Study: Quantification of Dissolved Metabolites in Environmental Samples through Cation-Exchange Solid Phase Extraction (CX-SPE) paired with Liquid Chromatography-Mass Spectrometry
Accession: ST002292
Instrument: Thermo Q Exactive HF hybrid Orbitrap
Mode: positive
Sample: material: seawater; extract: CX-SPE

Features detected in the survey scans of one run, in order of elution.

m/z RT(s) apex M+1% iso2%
179.036 90 2.0e4 - -
141.102 90 1.8e4 - -
269.175 90 1.7e4 - -
164.118 90 1.7e4 - -
432.238 91 1.1e5 - -
300.159 91 7.0e4 - -
281.117 91 3.9e4 - -
312.160 91 2.7e4 - -
167.118 91 2.3e4 - -
292.223 91 2.1e4 - -
145.986 91 2.0e4 - -
151.033 91 1.8e4 - -
82.945 91 1.7e4 - -
141.113 91 1.7e4 - -
255.159 92 4.8e4 - -
277.084 92 4.6e4 - -
247.165 92 4.0e4 - -
608.103 92 3.0e4 - -
322.051 93 7.6e4 - -
327.207 93 4.5e4 - -
258.206 93 4.3e4 - -
261.149 93 3.4e4 - -
277.155 93 3.1e4 - -
416.215 93 3.0e4 - -
219.102 93 2.9e4 - -
120.066 93 2.6e4 - -
239.164 93 2.5e4 - -
362.170 93 2.4e4 - -
275.164 93 2.1e4 - -
273.148 94 4.7e4 - -
297.161 94 4.4e4 - -
293.196 94 4.2e4 - -
197.154 94 3.1e4 - -
249.206 94 3.0e4 - -
279.180 94 2.6e4 - -
205.144 94 2.5e4 - -
213.148 94 2.2e4 - -
259.133 95 2.9e4 - -
272.143 96 1.1e5 - -
195.138 96 4.8e4 - -
208.155 96 4.2e4 - -
313.143 96 3.9e4 - -
217.122 96 3.6e4 - -
314.211 96 3.6e4 - -
506.206 96 3.3e4 - -
216.159 96 3.2e4 - -
193.159 96 3.1e4 - -
306.170 96 2.8e4 - -
314.175 96 2.8e4 - -
433.241 96 2.6e4 - -
229.199 96 2.6e4 - -
316.190 96 2.5e4 - -
171.138 96 2.4e4 - -
260.150 96 2.4e4 - -
241.131 97 1.1e5 - -
309.227 97 1.0e5 - -
235.154 97 8.2e4 - -
191.164 97 6.3e4 - -
119.086 97 5.0e4 - -
252.181 97 4.3e4 - -
257.165 97 4.2e4 - -
326.254 97 3.7e4 - -
286.180 97 3.7e4 - -
237.149 97 3.2e4 - -
234.170 97 3.1e4 - -
261.111 97 3.0e4 - -
302.139 97 2.9e4 - -
251.107 97 2.8e4 - -
286.201 97 2.8e4 - -
302.175 97 2.5e4 - -
506.040 97 2.4e4 - -
239.110 98 6.4e4 - -
112.062 98 5.7e4 - -
80.948 98 5.1e4 - -
259.148 98 4.4e4 - -
211.170 98 3.6e4 - -
106.066 98 3.5e4 - -
254.175 98 3.5e4 - -
87.045 98 3.5e4 - -
120.056 98 3.4e4 - -
258.170 98 3.2e4 - -
177.149 98 3.0e4 - -
550.709 98 2.8e4 - -
233.154 98 2.7e4 - -
280.121 98 2.5e4 - -
260.128 98 2.4e4 - -
258.054 98 2.3e4 - -
77.039 98 2.1e4 - -
296.186 98 2.1e4 - -
300.196 98 2.0e4 - -
181.122 99 6.5e4 - -
172.170 99 5.5e4 - -
109.065 99 4.8e4 - -
240.181 99 4.2e4 - -
157.122 99 4.0e4 - -
152.118 99 3.3e4 - -
264.160 99 3.0e4 - -
280.212 99 2.9e4 - -
266.196 99 2.6e4 - -
246.134 99 2.3e4 - -
